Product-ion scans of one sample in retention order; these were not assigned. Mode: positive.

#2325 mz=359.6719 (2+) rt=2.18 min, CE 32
60.045 / 5, 84.081 / 100, 86.097 / 41, 106.050 / 15, 110.071 / 4, 129.102 / 63, 198.124 / 7, 226.119 / 11, 240.136 / 5, 244.131 / 12, 285.167 / 8, 292.604 / 7, 293.683 / 8, 299.164 / 8, 301.609 / 4, 307.681 / 6, 337.146 / 6, 351.687 / 32, 355.162 / 6, 373.169 / 8, 468.247 / 4, 501.267 / 6

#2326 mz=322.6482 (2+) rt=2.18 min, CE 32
70.029 / 24, 72.081 / 44, 84.045 / 7, 84.081 / 23, 88.039 / 7, 99.055 / 11, 101.071 / 7, 127.050 / 30, 129.102 / 80, 134.045 / 11, 145.061 / 9, 222.124 / 7, 226.119 / 100, 227.122 / 12, 239.151 / 13, 240.134 / 27, 254.114 / 8, 262.140 / 8, 372.188 / 12, 373.172 / 37, 374.176 / 6, 390.197 / 8

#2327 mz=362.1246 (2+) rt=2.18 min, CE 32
70.029 / 100, 72.081 / 17, 84.081 / 40, 88.039 / 16, 106.049 / 11, 110.072 / 22, 127.050 / 13, 129.103 / 33, 226.119 / 25, 299.114 / 14, 299.610 / 15, 308.120 / 17, 317.128 / 25, 321.114 / 22, 321.609 / 12, 330.117 / 60, 330.614 / 12, 339.121 / 19, 344.117 / 50, 344.615 / 12, 353.117 / 34, 353.618 / 14

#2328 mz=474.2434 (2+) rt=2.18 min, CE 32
70.065 / 7, 84.045 / 17, 84.081 / 40, 88.039 / 17, 102.055 / 9, 110.072 / 8, 129.102 / 100, 133.060 / 43, 145.061 / 11, 186.123 / 10, 187.108 / 11, 204.134 / 20, 227.066 / 10, 240.136 / 10, 244.093 / 19, 261.157 / 10, 445.242 / 23, 456.207 / 8, 465.725 / 7, 474.241 / 85, 532.269 / 8, 703.341 / 22

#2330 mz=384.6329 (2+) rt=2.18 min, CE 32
70.065 / 3, 84.081 / 2, 88.022 / 12, 110.071 / 2, 134.027 / 88, 136.062 / 100, 250.074 / 15, 254.125 / 6, 269.049 / 2, 336.104 / 3, 375.626 / 8, 376.130 / 2, 384.631 / 8

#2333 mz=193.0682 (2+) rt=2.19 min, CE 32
56.050 / 24, 61.011 / 3, 84.960 / 4, 88.022 / 14, 100.991 / 3, 128.957 / 2, 128.986 / 5, 129.018 / 4, 136.038 / 3, 136.062 / 100, 137.065 / 3, 139.002 / 2, 146.997 / 5, 170.065 / 53, 170.097 / 3, 170.566 / 5, 174.992 / 4, 236.078 / 4, 284.080 / 10

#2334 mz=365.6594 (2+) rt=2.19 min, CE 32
70.029 / 18, 70.065 / 100, 87.055 / 54, 88.039 / 28, 98.024 / 7, 112.088 / 10, 116.071 / 67, 168.030 / 7, 184.073 / 7, 185.057 / 19, 196.062 / 7, 255.110 / 10, 272.137 / 9, 308.637 / 7, 319.115 / 9, 348.634 / 10, 386.210 / 13, 387.171 / 8, 501.239 / 34, 502.237 / 8, 581.203 / 8, 616.273 / 14

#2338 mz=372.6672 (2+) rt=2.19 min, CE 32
70.065 / 17, 83.060 / 11, 84.045 / 7, 84.081 / 22, 87.055 / 7, 88.039 / 5, 102.055 / 4, 116.071 / 11, 120.081 / 16, 128.083 / 5, 129.102 / 100, 139.087 / 4, 216.097 / 3, 222.124 / 11, 223.110 / 4, 239.150 / 22, 240.134 / 38, 258.146 / 5, 272.126 / 5, 355.165 / 4, 355.643 / 5, 501.241 / 6

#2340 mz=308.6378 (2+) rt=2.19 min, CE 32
70.029 / 77, 70.065 / 100, 72.081 / 10, 84.045 / 8, 84.081 / 10, 88.039 / 27, 101.071 / 8, 110.072 / 7, 112.088 / 7, 116.071 / 51, 129.102 / 30, 185.057 / 8, 218.869 / 7, 239.152 / 7, 251.600 / 16, 258.867 / 8, 262.140 / 7, 386.209 / 6, 387.166 / 14, 501.210 / 17, 502.192 / 22, 546.287 / 8

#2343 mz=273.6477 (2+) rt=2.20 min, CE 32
70.029 / 2, 72.081 / 31, 73.084 / 2, 83.061 / 3, 84.044 / 2, 84.081 / 8, 129.102 / 100, 130.106 / 6, 157.097 / 10, 222.124 / 3, 239.151 / 11, 240.134 / 12, 258.147 / 2, 262.142 / 3, 372.188 / 10, 373.175 / 14, 390.197 / 5

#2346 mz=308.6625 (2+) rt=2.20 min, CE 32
70.029 / 81, 70.065 / 100, 72.081 / 14, 84.044 / 10, 84.081 / 11, 88.039 / 30, 101.071 / 11, 112.087 / 9, 116.071 / 56, 129.102 / 34, 185.055 / 7, 240.133 / 7, 251.600 / 12, 258.862 / 7, 262.137 / 7, 272.137 / 11, 386.201 / 8, 387.159 / 22, 473.207 / 8, 501.210 / 14, 502.192 / 21, 546.290 / 8

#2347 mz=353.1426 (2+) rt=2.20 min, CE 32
70.029 / 66, 72.081 / 25, 84.081 / 45, 129.103 / 22, 226.118 / 26, 238.100 / 17, 286.116 / 19, 286.607 / 26, 295.121 / 23, 299.116 / 21, 308.117 / 25, 317.127 / 19, 330.114 / 31, 334.134 / 50, 343.143 / 100, 343.641 / 14, 344.118 / 41, 353.145 / 46, 435.229 / 41, 568.272 / 29, 683.300 / 68, 684.291 / 18

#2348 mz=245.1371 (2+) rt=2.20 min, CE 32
55.055 / 10, 72.081 / 100, 73.084 / 5, 83.060 / 4, 84.044 / 4, 84.081 / 57, 104.107 / 8, 112.076 / 3, 113.035 / 9, 120.082 / 3, 129.102 / 48, 130.106 / 4, 136.904 / 3, 222.125 / 4, 227.938 / 4, 239.150 / 17, 240.134 / 19, 262.141 / 5, 372.185 / 14, 373.175 / 21, 374.176 / 4, 390.202 / 4

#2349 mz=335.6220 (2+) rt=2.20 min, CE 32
70.029 / 67, 70.065 / 29, 72.081 / 22, 84.044 / 20, 84.081 / 42, 87.056 / 11, 110.071 / 13, 116.071 / 14, 127.051 / 24, 129.103 / 29, 183.115 / 10, 218.142 / 12, 234.087 / 16, 277.112 / 22, 278.614 / 18, 297.075 / 9, 299.201 / 14, 300.607 / 100, 301.110 / 19, 311.084 / 11, 317.213 / 26, 339.076 / 10

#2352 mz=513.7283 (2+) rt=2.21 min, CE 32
72.081 / 12, 84.044 / 10, 84.081 / 14, 126.055 / 11, 129.102 / 31, 138.055 / 100, 143.525 / 8, 147.883 / 7, 168.065 / 55, 661.325 / 44, 662.298 / 10

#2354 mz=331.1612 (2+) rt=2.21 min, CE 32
70.029 / 40, 72.081 / 56, 74.024 / 8, 84.081 / 23, 101.071 / 12, 127.051 / 10, 129.102 / 100, 134.044 / 11, 145.060 / 19, 157.098 / 7, 173.056 / 17, 222.124 / 6, 226.119 / 37, 239.151 / 21, 240.134 / 25, 262.139 / 21, 331.162 / 8, 372.188 / 21, 373.172 / 30, 390.197 / 15, 489.263 / 7, 546.285 / 11

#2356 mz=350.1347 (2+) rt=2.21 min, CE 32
84.081 / 14, 129.103 / 6, 170.568 / 12, 217.589 / 5, 226.103 / 41, 226.597 / 24, 234.615 / 9, 235.109 / 12, 247.108 / 13, 247.602 / 9, 261.107 / 6, 274.609 / 10, 275.105 / 8, 275.599 / 6, 283.616 / 44, 284.110 / 37, 284.608 / 7, 292.621 / 64, 293.122 / 13, 341.128 / 10, 341.622 / 16, 350.135 / 100

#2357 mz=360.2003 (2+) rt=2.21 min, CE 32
60.044 / 5, 84.081 / 100, 85.084 / 4, 86.097 / 40, 101.106 / 5, 106.050 / 17, 129.102 / 69, 219.134 / 4, 226.119 / 13, 240.133 / 5, 244.130 / 12, 285.169 / 7, 293.681 / 7, 299.166 / 6, 307.679 / 5, 351.686 / 31, 352.191 / 8, 355.162 / 7, 360.201 / 69, 373.175 / 5, 486.254 / 5, 501.268 / 4

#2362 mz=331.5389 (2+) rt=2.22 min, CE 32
70.029 / 43, 72.081 / 62, 84.081 / 22, 101.071 / 13, 127.051 / 11, 129.102 / 100, 130.106 / 7, 134.045 / 13, 145.061 / 21, 157.097 / 7, 173.056 / 17, 222.125 / 6, 226.119 / 39, 239.150 / 20, 240.135 / 29, 245.130 / 6, 262.140 / 23, 372.188 / 16, 373.173 / 34, 374.177 / 7, 390.198 / 17, 546.287 / 9

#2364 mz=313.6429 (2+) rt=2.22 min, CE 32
70.029 / 9, 72.081 / 26, 84.044 / 5, 84.081 / 21, 88.039 / 7, 91.054 / 18, 99.055 / 13, 127.050 / 37, 129.102 / 74, 149.023 / 10, 155.046 / 7, 208.108 / 5, 222.125 / 8, 226.119 / 100, 227.126 / 10, 240.134 / 32, 254.114 / 6, 281.051 / 5, 299.062 / 24, 300.062 / 8, 355.161 / 7, 373.172 / 32

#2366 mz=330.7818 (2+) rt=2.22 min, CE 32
70.029 / 47, 72.081 / 64, 74.023 / 6, 84.045 / 9, 84.081 / 25, 101.071 / 13, 127.050 / 12, 129.102 / 100, 134.045 / 11, 145.061 / 24, 157.098 / 9, 173.056 / 21, 226.119 / 38, 239.150 / 22, 240.133 / 28, 244.130 / 7, 262.139 / 23, 372.189 / 19, 373.172 / 31, 390.198 / 16, 489.264 / 7, 546.293 / 12

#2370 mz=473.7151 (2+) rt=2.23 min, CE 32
70.065 / 46, 84.045 / 26, 84.081 / 35, 88.039 / 44, 89.348 / 18, 100.358 / 20, 114.721 / 25, 129.103 / 100, 133.061 / 92, 166.571 / 21, 227.065 / 29, 244.092 / 40, 263.287 / 21, 377.095 / 43, 377.597 / 47, 445.237 / 32, 455.236 / 69, 456.212 / 26, 703.341 / 41

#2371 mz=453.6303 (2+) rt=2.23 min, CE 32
84.081 / 91, 113.961 / 41, 120.312 / 30, 129.104 / 45, 210.125 / 57, 242.420 / 34, 278.618 / 43, 300.608 / 92, 321.192 / 100, 335.625 / 88, 358.124 / 57

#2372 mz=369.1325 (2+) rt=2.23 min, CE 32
70.029 / 46, 84.044 / 100, 84.080 / 22, 101.071 / 40, 129.066 / 25, 129.102 / 23, 130.050 / 41, 147.077 / 19, 147.117 / 17, 161.132 / 18, 195.078 / 23, 223.073 / 20, 226.119 / 16, 240.097 / 30, 241.082 / 88, 258.111 / 46, 311.596 / 18, 324.121 / 19, 330.117 / 29, 344.114 / 34, 352.112 / 32, 353.121 / 23

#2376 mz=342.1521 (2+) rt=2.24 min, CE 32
70.029 / 6, 72.081 / 34, 84.044 / 10, 84.081 / 15, 101.071 / 17, 129.102 / 43, 134.045 / 6, 173.058 / 5, 239.152 / 17, 240.133 / 19, 244.129 / 8, 262.139 / 17, 272.125 / 11, 284.637 / 9, 333.639 / 9, 342.152 / 100, 355.167 / 6, 372.189 / 6, 373.176 / 9, 546.291 / 9, 661.316 / 30, 662.314 / 9

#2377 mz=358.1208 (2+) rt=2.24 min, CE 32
70.029 / 28, 72.081 / 19, 84.081 / 39, 127.051 / 12, 129.102 / 18, 225.576 / 11, 234.089 / 14, 274.087 / 11, 277.113 / 9, 278.612 / 14, 282.598 / 15, 283.095 / 15, 291.602 / 39, 292.098 / 22, 300.608 / 66, 301.111 / 18, 311.083 / 13, 313.121 / 10, 340.605 / 12, 349.115 / 34, 349.612 / 25, 358.121 / 100

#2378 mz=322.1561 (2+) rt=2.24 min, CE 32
70.029 / 20, 72.081 / 37, 84.045 / 6, 84.081 / 21, 88.039 / 7, 99.055 / 11, 101.071 / 6, 127.050 / 31, 129.102 / 80, 134.045 / 9, 145.061 / 7, 222.124 / 8, 226.119 / 100, 227.122 / 8, 239.150 / 13, 240.134 / 29, 254.113 / 9, 262.140 / 8, 372.188 / 13, 373.173 / 36, 390.198 / 8, 529.261 / 6

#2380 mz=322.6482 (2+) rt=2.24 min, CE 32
70.029 / 22, 72.081 / 40, 84.081 / 20, 88.039 / 7, 99.056 / 9, 127.050 / 28, 129.102 / 79, 134.045 / 10, 145.061 / 9, 173.055 / 6, 222.124 / 8, 226.119 / 100, 227.122 / 12, 239.150 / 13, 240.134 / 29, 254.113 / 9, 262.140 / 8, 372.187 / 13, 373.172 / 38, 374.175 / 6, 390.200 / 8, 529.263 / 6

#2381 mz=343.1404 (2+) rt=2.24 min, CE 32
70.029 / 19, 72.081 / 32, 84.081 / 19, 101.071 / 13, 129.102 / 25, 226.118 / 9, 261.634 / 8, 276.623 / 11, 280.622 / 11, 285.138 / 9, 289.142 / 21, 289.632 / 11, 298.142 / 42, 298.643 / 12, 306.631 / 12, 311.133 / 9, 325.135 / 16, 325.625 / 15, 334.135 / 96, 334.634 / 38, 343.143 / 100, 662.319 / 20

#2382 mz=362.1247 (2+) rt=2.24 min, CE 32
70.029 / 100, 72.081 / 19, 84.081 / 19, 127.051 / 12, 129.102 / 10, 226.119 / 21, 299.114 / 13, 299.613 / 11, 308.122 / 14, 317.127 / 17, 319.087 / 8, 321.112 / 18, 321.609 / 9, 329.623 / 8, 330.118 / 53, 330.621 / 19, 335.106 / 9, 339.126 / 11, 344.117 / 40, 344.612 / 12, 353.116 / 22, 353.616 / 8

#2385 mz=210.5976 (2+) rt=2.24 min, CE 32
56.050 / 21, 58.066 / 10, 74.060 / 40, 84.044 / 38, 84.081 / 5, 86.096 / 6, 88.953 / 6, 110.072 / 45, 136.077 / 8, 143.002 / 5, 149.961 / 9, 152.071 / 9, 156.077 / 100, 157.082 / 6, 166.060 / 7, 183.913 / 5, 196.920 / 8, 229.001 / 21, 284.104 / 5, 299.119 / 6, 301.130 / 18, 319.141 / 25

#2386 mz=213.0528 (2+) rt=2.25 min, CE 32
70.065 / 100, 84.044 / 74, 88.076 / 14, 102.055 / 17, 110.072 / 14, 116.071 / 40, 129.139 / 8, 130.050 / 20, 140.002 / 12, 144.998 / 39, 147.077 / 10, 158.013 / 8, 167.082 / 9, 183.912 / 12, 185.029 / 28, 190.542 / 16, 195.077 / 6, 199.547 / 7, 203.035 / 12, 223.038 / 13, 251.035 / 11, 269.044 / 27

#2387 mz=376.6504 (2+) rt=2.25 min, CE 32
70.066 / 7, 84.045 / 5, 84.081 / 4, 87.055 / 3, 116.071 / 4, 155.044 / 3, 196.064 / 3, 252.057 / 10, 255.104 / 3, 289.165 / 3, 310.575 / 4, 319.629 / 3, 328.127 / 13, 332.098 / 5, 346.095 / 4, 367.090 / 4, 368.134 / 4, 376.651 / 100, 386.208 / 7, 404.186 / 3, 501.238 / 10, 502.236 / 4

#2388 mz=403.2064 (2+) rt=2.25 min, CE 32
56.050 / 11, 60.045 / 15, 72.081 / 20, 74.060 / 62, 84.045 / 67, 84.081 / 41, 101.071 / 19, 102.055 / 18, 119.082 / 55, 129.102 / 24, 130.050 / 78, 147.077 / 100, 195.076 / 20, 199.072 / 16, 217.082 / 15, 230.114 / 36, 234.109 / 25, 355.157 / 12, 394.199 / 14, 394.695 / 14, 403.202 / 39, 576.297 / 31

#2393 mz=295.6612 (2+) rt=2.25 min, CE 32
56.050 / 24, 63.637 / 19, 72.081 / 85, 74.060 / 100, 84.045 / 66, 84.081 / 49, 92.429 / 19, 116.405 / 19, 129.103 / 79, 131.092 / 22, 191.186 / 22, 204.964 / 25, 218.871 / 22, 277.146 / 27

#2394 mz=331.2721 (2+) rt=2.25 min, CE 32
70.029 / 43, 72.081 / 63, 74.024 / 7, 84.044 / 8, 84.081 / 21, 101.071 / 11, 127.051 / 9, 129.102 / 100, 134.045 / 12, 145.061 / 22, 157.098 / 10, 173.056 / 16, 226.119 / 35, 239.151 / 22, 240.134 / 28, 244.130 / 6, 262.141 / 25, 372.188 / 17, 373.174 / 29, 390.199 / 13, 489.268 / 6, 546.297 / 9

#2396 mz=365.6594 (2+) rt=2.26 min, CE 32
70.029 / 24, 70.065 / 100, 87.055 / 59, 88.039 / 27, 112.088 / 7, 116.071 / 74, 150.018 / 6, 168.030 / 11, 185.055 / 29, 196.061 / 8, 255.109 / 12, 272.138 / 10, 327.630 / 7, 348.640 / 6, 365.664 / 6, 386.206 / 15, 387.166 / 9, 501.239 / 42, 502.234 / 7, 557.196 / 10, 598.229 / 7, 616.257 / 13

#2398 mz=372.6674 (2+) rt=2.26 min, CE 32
70.065 / 53, 83.061 / 11, 84.045 / 9, 84.081 / 19, 87.055 / 22, 88.039 / 15, 102.055 / 11, 112.087 / 6, 116.071 / 34, 128.082 / 6, 129.102 / 100, 216.098 / 12, 222.124 / 14, 239.150 / 27, 240.135 / 47, 272.129 / 9, 326.122 / 7, 354.654 / 6, 355.161 / 7, 355.641 / 19, 386.213 / 9, 501.242 / 19

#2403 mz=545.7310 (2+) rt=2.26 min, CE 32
84.045 / 17, 84.081 / 26, 101.071 / 21, 102.055 / 5, 110.071 / 42, 129.102 / 48, 167.093 / 8, 195.087 / 15, 227.066 / 8, 239.152 / 8, 240.136 / 8, 262.140 / 8, 276.155 / 11, 314.137 / 5, 355.124 / 7, 373.174 / 5, 470.236 / 5, 472.205 / 19, 472.704 / 8, 536.727 / 9, 537.227 / 8, 545.732 / 100

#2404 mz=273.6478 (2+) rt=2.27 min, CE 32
70.029 / 2, 72.081 / 30, 73.084 / 2, 83.060 / 3, 84.045 / 6, 84.081 / 9, 121.028 / 3, 129.102 / 100, 130.106 / 5, 157.097 / 9, 167.035 / 3, 212.033 / 2, 222.125 / 4, 239.151 / 12, 240.134 / 13, 245.137 / 2, 258.146 / 2, 262.139 / 3, 372.189 / 10, 373.172 / 13, 390.198 / 6

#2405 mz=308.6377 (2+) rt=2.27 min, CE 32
70.029 / 92, 70.065 / 100, 72.081 / 13, 84.044 / 22, 88.039 / 27, 101.071 / 11, 112.087 / 8, 116.071 / 57, 127.050 / 8, 129.103 / 33, 163.042 / 14, 185.056 / 9, 213.050 / 9, 218.868 / 7, 240.133 / 12, 251.597 / 13, 258.862 / 7, 386.213 / 9, 387.162 / 18, 501.207 / 16, 502.195 / 20, 546.280 / 10

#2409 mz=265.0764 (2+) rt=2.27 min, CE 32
70.029 / 10, 72.081 / 34, 84.045 / 44, 84.081 / 18, 115.007 / 12, 129.103 / 100, 130.050 / 16, 147.077 / 16, 161.013 / 11, 179.023 / 12, 190.542 / 13, 199.549 / 10, 204.046 / 14, 213.053 / 63, 213.552 / 11, 219.055 / 17, 222.058 / 16, 240.134 / 23, 251.034 / 14, 269.046 / 22, 283.030 / 16, 373.172 / 11

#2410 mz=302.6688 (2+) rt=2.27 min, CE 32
57.406 / 12, 61.278 / 12, 62.468 / 12, 70.065 / 19, 84.044 / 34, 84.081 / 18, 86.097 / 100, 116.071 / 56, 129.103 / 30, 130.050 / 16, 165.265 / 14, 168.787 / 12, 173.057 / 14, 210.110 / 13, 268.017 / 12, 274.018 / 14, 284.050 / 48, 286.030 / 14, 436.907 / 13, 491.251 / 21

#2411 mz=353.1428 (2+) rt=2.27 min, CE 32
53.502 / 18, 54.056 / 16, 54.765 / 18, 62.979 / 19, 70.029 / 58, 84.044 / 100, 84.081 / 54, 105.143 / 20, 110.072 / 30, 137.653 / 19, 211.603 / 19, 226.117 / 19, 242.086 / 28, 313.009 / 24, 330.118 / 29, 334.135 / 58, 338.479 / 26, 343.143 / 80, 344.119 / 24, 536.149 / 25, 683.292 / 49

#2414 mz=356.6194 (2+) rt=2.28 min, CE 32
70.029 / 24, 70.065 / 100, 72.081 / 10, 84.081 / 17, 87.056 / 8, 88.040 / 31, 110.071 / 27, 112.087 / 11, 116.070 / 58, 129.103 / 12, 185.055 / 19, 195.040 / 10, 223.108 / 9, 255.108 / 8, 299.609 / 19, 300.103 / 9, 386.211 / 8, 484.183 / 10, 501.243 / 20, 581.199 / 7, 598.220 / 9, 599.207 / 8

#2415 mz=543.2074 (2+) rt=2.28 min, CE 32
84.045 / 42, 112.087 / 17, 115.087 / 23, 129.067 / 39, 130.050 / 39, 147.077 / 100, 158.093 / 16, 175.120 / 11, 212.104 / 13, 226.104 / 16, 240.097 / 37, 251.118 / 14, 287.133 / 35, 350.133 / 39, 362.141 / 13, 369.144 / 13, 380.156 / 10, 387.150 / 19, 414.210 / 86, 681.250 / 22, 699.259 / 49, 700.262 / 16

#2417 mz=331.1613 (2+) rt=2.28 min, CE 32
70.029 / 48, 72.081 / 65, 74.024 / 8, 84.045 / 6, 84.081 / 22, 88.039 / 7, 101.071 / 12, 127.050 / 11, 129.102 / 100, 134.045 / 14, 145.061 / 23, 173.055 / 17, 222.124 / 7, 226.119 / 40, 239.149 / 23, 240.134 / 30, 262.140 / 24, 331.162 / 8, 372.188 / 20, 373.172 / 33, 390.198 / 19, 546.283 / 12

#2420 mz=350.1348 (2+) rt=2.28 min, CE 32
84.081 / 13, 129.103 / 5, 170.568 / 6, 226.102 / 35, 226.598 / 19, 234.618 / 11, 235.111 / 11, 238.594 / 4, 247.108 / 10, 247.604 / 7, 261.105 / 5, 274.609 / 11, 275.102 / 8, 275.599 / 7, 283.616 / 44, 284.110 / 37, 284.607 / 5, 292.621 / 58, 293.122 / 11, 341.129 / 10, 341.624 / 17, 350.135 / 100

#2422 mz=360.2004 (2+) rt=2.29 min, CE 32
60.044 / 8, 70.029 / 8, 84.044 / 28, 84.081 / 100, 86.096 / 21, 88.039 / 16, 102.055 / 8, 106.050 / 14, 110.071 / 39, 116.069 / 9, 129.102 / 71, 167.093 / 9, 178.052 / 14, 195.087 / 10, 221.102 / 9, 244.132 / 15, 249.116 / 9, 267.135 / 33, 285.166 / 8, 293.605 / 10, 351.681 / 22, 373.175 / 7

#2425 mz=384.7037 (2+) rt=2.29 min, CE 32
70.065 / 19, 84.045 / 38, 84.081 / 18, 86.096 / 17, 110.072 / 100, 129.103 / 27, 130.050 / 30, 147.076 / 31, 155.094 / 13, 224.035 / 6, 241.062 / 9, 249.099 / 11, 254.125 / 25, 266.127 / 11, 269.045 / 8, 318.602 / 9, 327.102 / 10, 336.107 / 6, 366.623 / 15, 367.109 / 9, 375.628 / 38, 376.121 / 11

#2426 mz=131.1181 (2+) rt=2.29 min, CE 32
69.070 / 3, 84.960 / 13, 86.097 / 100, 102.081 / 3, 102.969 / 3, 131.118 / 27

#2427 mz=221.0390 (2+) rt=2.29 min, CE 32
56.965 / 7, 84.045 / 100, 84.081 / 7, 84.960 / 26, 104.107 / 9, 112.112 / 6, 115.007 / 11, 155.975 / 7, 161.013 / 11, 174.989 / 7, 175.021 / 10, 179.023 / 21, 189.002 / 21, 207.017 / 18, 239.011 / 12, 266.023 / 9, 268.040 / 11, 284.033 / 17, 285.021 / 10, 286.048 / 16, 300.027 / 10, 312.026 / 8

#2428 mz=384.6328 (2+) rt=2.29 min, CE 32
70.065 / 15, 84.045 / 43, 84.081 / 15, 86.097 / 17, 102.056 / 8, 110.072 / 100, 129.102 / 25, 130.050 / 24, 147.077 / 30, 155.093 / 13, 241.063 / 8, 249.100 / 8, 254.124 / 26, 266.126 / 9, 269.046 / 8, 270.096 / 9, 327.104 / 9, 336.108 / 8, 366.623 / 21, 367.121 / 9, 375.627 / 40, 376.122 / 14

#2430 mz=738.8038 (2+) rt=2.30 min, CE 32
110.071 / 15, 129.102 / 9, 130.050 / 5, 147.077 / 9, 167.093 / 3, 195.088 / 6, 227.067 / 3, 276.156 / 5, 314.139 / 3, 355.123 / 3, 387.152 / 3, 472.205 / 9, 472.714 / 3, 536.726 / 5, 537.220 / 3, 545.731 / 100, 546.233 / 31, 607.292 / 3, 621.231 / 3, 815.302 / 3, 1090.457 / 8, 1091.454 / 3

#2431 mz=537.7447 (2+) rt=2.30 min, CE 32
84.044 / 55, 84.081 / 41, 101.071 / 42, 110.072 / 32, 129.102 / 100, 181.061 / 26, 186.123 / 26, 198.087 / 13, 204.134 / 14, 226.081 / 18, 227.066 / 24, 244.091 / 25, 261.155 / 23, 355.125 / 16, 370.208 / 14, 445.240 / 44, 528.739 / 98, 529.238 / 56, 532.271 / 23, 537.737 / 56, 613.216 / 14, 703.348 / 18

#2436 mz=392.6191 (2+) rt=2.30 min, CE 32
70.029 / 42, 70.065 / 95, 84.045 / 34, 84.081 / 31, 87.055 / 73, 88.040 / 35, 116.071 / 93, 129.103 / 40, 149.023 / 31, 158.094 / 31, 196.062 / 44, 254.126 / 100, 286.580 / 35, 308.044 / 39, 312.590 / 26, 335.090 / 64, 335.594 / 28, 374.605 / 26, 383.139 / 38, 383.613 / 90, 384.113 / 44, 392.620 / 96

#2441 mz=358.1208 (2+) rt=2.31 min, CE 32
70.029 / 11, 70.065 / 18, 84.044 / 100, 84.081 / 36, 88.039 / 15, 102.055 / 14, 110.072 / 53, 116.071 / 8, 129.102 / 25, 130.051 / 6, 139.050 / 7, 148.060 / 8, 167.094 / 10, 181.061 / 23, 195.086 / 15, 199.072 / 9, 227.064 / 8, 300.609 / 7, 350.664 / 11, 352.479 / 6, 415.184 / 12, 424.187 / 23

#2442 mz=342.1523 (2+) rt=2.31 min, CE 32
56.158 / 8, 70.029 / 8, 70.066 / 10, 72.081 / 21, 84.045 / 25, 84.081 / 16, 86.096 / 13, 98.462 / 7, 102.055 / 25, 104.107 / 100, 110.072 / 19, 125.000 / 11, 129.103 / 24, 184.074 / 31, 239.151 / 13, 240.138 / 8, 320.141 / 7, 324.119 / 9, 372.192 / 10, 595.826 / 8, 604.528 / 7, 661.311 / 17

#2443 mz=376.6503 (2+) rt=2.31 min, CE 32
70.065 / 6, 84.044 / 46, 84.081 / 10, 88.039 / 7, 102.055 / 18, 110.072 / 15, 181.062 / 7, 227.067 / 10, 249.600 / 17, 252.059 / 11, 305.112 / 7, 319.621 / 7, 328.124 / 18, 368.137 / 10, 369.637 / 18, 370.132 / 9, 371.129 / 13, 376.650 / 100, 378.642 / 7, 386.209 / 9, 443.161 / 13, 501.236 / 13

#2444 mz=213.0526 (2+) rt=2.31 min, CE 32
70.065 / 45, 84.044 / 100, 102.055 / 24, 110.071 / 10, 116.071 / 18, 129.138 / 6, 130.050 / 22, 140.002 / 13, 142.019 / 6, 144.998 / 25, 147.076 / 16, 158.014 / 9, 167.080 / 9, 183.912 / 7, 185.027 / 23, 190.543 / 18, 199.548 / 7, 203.034 / 13, 223.039 / 14, 251.035 / 16, 269.044 / 36, 297.042 / 8

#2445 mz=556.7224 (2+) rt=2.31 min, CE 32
84.044 / 3, 84.081 / 9, 101.071 / 2, 110.071 / 16, 129.102 / 8, 195.086 / 3, 276.156 / 3, 326.129 / 2, 345.169 / 3, 355.126 / 2, 435.183 / 3, 443.697 / 3, 482.222 / 3, 483.196 / 12, 483.697 / 5, 492.207 / 7, 506.148 / 3, 547.720 / 5, 548.215 / 4, 556.722 / 100, 809.295 / 3, 837.290 / 3

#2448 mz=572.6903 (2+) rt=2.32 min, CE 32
84.045 / 17, 84.081 / 38, 110.071 / 40, 129.102 / 41, 167.093 / 15, 195.087 / 15, 276.156 / 20, 299.576 / 12, 355.124 / 11, 358.071 / 19, 409.047 / 11, 421.118 / 18, 499.168 / 29, 499.661 / 13, 511.684 / 12, 520.686 / 71, 521.187 / 36, 521.689 / 11, 563.685 / 30, 564.189 / 16, 572.691 / 100, 869.221 / 12

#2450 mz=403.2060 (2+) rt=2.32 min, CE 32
60.044 / 12, 60.849 / 15, 70.066 / 19, 72.081 / 15, 74.060 / 35, 84.044 / 100, 84.081 / 42, 101.071 / 26, 102.055 / 21, 110.072 / 43, 119.082 / 36, 129.103 / 26, 130.051 / 54, 147.077 / 70, 180.075 / 18, 195.077 / 15, 230.115 / 19, 302.826 / 16, 394.596 / 13, 403.202 / 33, 576.303 / 23, 789.048 / 12

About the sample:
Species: Homo sapiens
Mass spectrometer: Thermo Q Exactive HF-X Orbitrap
Preparation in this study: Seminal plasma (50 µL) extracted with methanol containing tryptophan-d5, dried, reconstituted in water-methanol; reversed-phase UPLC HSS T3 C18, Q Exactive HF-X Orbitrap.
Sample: birth outcome: Live birth; clinical group: low semen quality; material: seminal plasma; chromatography: Reversed phase; Acquity UPLC HSS T3 C18 (100 x 2.1mm, 1.8um); seminal quality: LSQ
Dataset: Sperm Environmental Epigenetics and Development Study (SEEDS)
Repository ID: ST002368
